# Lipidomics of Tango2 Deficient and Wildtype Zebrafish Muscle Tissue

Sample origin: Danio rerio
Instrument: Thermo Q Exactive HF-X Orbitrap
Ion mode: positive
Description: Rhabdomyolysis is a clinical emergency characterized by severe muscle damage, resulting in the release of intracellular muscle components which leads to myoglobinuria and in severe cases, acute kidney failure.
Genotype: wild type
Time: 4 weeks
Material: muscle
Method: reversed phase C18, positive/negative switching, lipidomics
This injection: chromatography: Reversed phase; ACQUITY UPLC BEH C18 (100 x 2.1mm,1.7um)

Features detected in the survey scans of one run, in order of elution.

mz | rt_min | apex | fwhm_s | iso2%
1473.9779 | 13.59 | 1.6e7 | 24 | -
617.4578 | 13.59 | 1.3e7 | 8 | -
785.6649 | 13.59 | 7.7e6 | 19 | -
1516.0050 | 13.59 | 5.6e6 | 7 | -
811.6832 | 13.61 | 2.5e7 | 17 | -
859.6783 | 13.61 | 2.3e7 | 13 | -
533.4569 | 13.61 | 2.2e7 | 12 | -
1497.9786 | 13.61 | 1.7e7 | 12 | 78
1044.8003 | 13.61 | 1.4e7 | 13 | -
1454.9767 | 13.61 | 4.3e6 | 9 | -
887.7130 | 13.63 | 2.1e7 | 23 | -
922.7554 | 13.63 | 2.1e7 | 12 | -
1524.0013 | 13.63 | 5.4e6 | 16 | -
1019.7915 | 13.65 | 2.8e7 | 11 | -
1768.4505 | 13.65 | 1.0e7 | 11 | -
259.2060 | 13.65 | 7.8e6 | 13 | -
611.4668 | 13.65 | 6.1e6 | 7 | -
1730.4316 | 13.65 | 5.2e6 | 8 | -
948.7651 | 13.68 | 2.1e7 | 21 | 37
241.1954 | 13.68 | 9.6e6 | 9 | -
493.4255 | 13.68 | 6.7e6 | 11 | -
954.7553 | 13.70 | 5.6e7 | 15 | -
643.4720 | 13.70 | 1.8e7 | 7 | -
764.6776 | 13.70 | 1.8e7 | 9 | -
541.4259 | 13.70 | 1.6e7 | 9 | -
878.7791 | 13.70 | 1.3e7 | 15 | -
905.7981 | 13.70 | 7.3e6 | 13 | -
565.5196 | 13.70 | 6.0e6 | 36 | -
767.6186 | 13.70 | 5.8e6 | 17 | -
1525.0004 | 13.70 | 5.6e6 | 9 | -
857.7382 | 13.72 | 4.7e7 | 13 | -
557.4569 | 13.72 | 4.6e7 | 15 | -
583.4727 | 13.72 | 3.4e7 | 15 | -
885.6948 | 13.72 | 2.6e7 | 9 | -
871.7664 | 13.72 | 2.6e7 | 9 | -
860.6834 | 13.72 | 1.5e7 | 13 | -
686.6822 | 13.72 | 1.1e7 | 7 | -
833.6606 | 13.72 | 6.8e6 | 13 | -
928.8000 | 13.72 | 6.7e6 | 16 | -
581.4567 | 13.74 | 4.4e7 | 7 | -
519.4414 | 13.74 | 3.8e7 | 8 | -
913.7266 | 13.74 | 1.4e7 | 16 | -
609.4880 | 13.74 | 1.3e7 | 29 | -
675.5355 | 13.74 | 1.3e7 | 5 | -
978.7606 | 13.74 | 1.0e7 | 5 | -
936.7638 | 13.74 | 6.9e6 | 13 | -
672.5093 | 13.74 | 4.9e6 | 11 | -
807.6495 | 13.74 | 4.7e6 | 17 | -
782.5695 | 13.74 | 4.5e6 | 9 | -
1069.3510 | 13.77 | 2.0e7 | 5 | -
611.5039 | 13.77 | 2.0e7 | 12 | -
1068.3509 | 13.77 | 1.9e7 | 5 | -
555.4411 | 13.77 | 1.0e7 | 12 | -
635.5037 | 13.77 | 7.1e6 | 11 | -
1492.0091 | 13.77 | 5.9e6 | 13 | -
587.5037 | 13.79 | 8.6e7 | 7 | -
799.6813 | 13.79 | 7.2e7 | 7 | 18
517.4256 | 13.79 | 6.4e7 | 7 | -
883.7513 | 13.79 | 6.4e7 | 12 | -
923.7108 | 13.79 | 6.0e7 | 7 | -
495.4411 | 13.79 | 4.0e7 | 7 | -
660.6659 | 13.79 | 3.8e7 | 7 | -
889.7278 | 13.79 | 3.2e7 | 24 | -
980.7706 | 13.79 | 3.1e7 | 9 | -
922.7695 | 13.79 | 3.1e7 | 7 | -
914.7635 | 13.79 | 2.6e7 | 8 | -
821.6632 | 13.79 | 2.0e7 | 7 | -
773.6661 | 13.79 | 1.9e7 | 5 | -
953.8164 | 13.79 | 1.4e7 | 9 | -
939.6863 | 13.79 | 1.4e7 | 9 | -
1467.0078 | 13.79 | 1.2e7 | 7 | 44
904.7939 | 13.79 | 8.9e6 | 7 | -
974.7848 | 13.79 | 8.8e6 | 11 | -
285.2216 | 13.79 | 6.7e6 | 8 | -
784.5841 | 13.79 | 5.8e6 | 16 | -
1449.9810 | 13.81 | 3.2e7 | 11 | 41
951.7440 | 13.81 | 3.0e7 | 8 | -
847.6803 | 13.81 | 2.1e7 | 11 | -
848.6840 | 13.81 | 1.9e7 | 8 | -
563.5030 | 13.81 | 1.7e7 | 9 | -
627.5341 | 13.81 | 1.5e7 | 9 | -
850.7485 | 13.81 | 1.0e7 | 5 | -
961.8157 | 13.81 | 8.9e6 | 9 | -
973.7247 | 13.81 | 8.1e6 | 16 | -
927.7985 | 13.81 | 6.5e6 | 8 | -
267.2109 | 13.81 | 5.3e6 | 7 | -
543.4412 | 13.83 | 4.6e7 | 13 | -
873.6944 | 13.83 | 4.3e7 | 19 | -
1020.8042 | 13.83 | 3.6e7 | 11 | -
669.4892 | 13.83 | 1.9e7 | 5 | -
778.6913 | 13.83 | 1.8e7 | 9 | -
807.6853 | 13.83 | 1.3e7 | 7 | -
556.4441 | 13.83 | 5.8e6 | 8 | -
1475.9936 | 13.85 | 1.3e7 | 11 | -
1501.0011 | 13.85 | 9.5e6 | 24 | -
889.6696 | 13.85 | 9.1e6 | 20 | -
619.5296 | 13.85 | 8.2e6 | 31 | -
565.4261 | 13.85 | 7.8e6 | 7 | -
1046.8159 | 13.85 | 7.5e6 | 8 | -
752.6786 | 13.85 | 6.0e6 | 8 | -
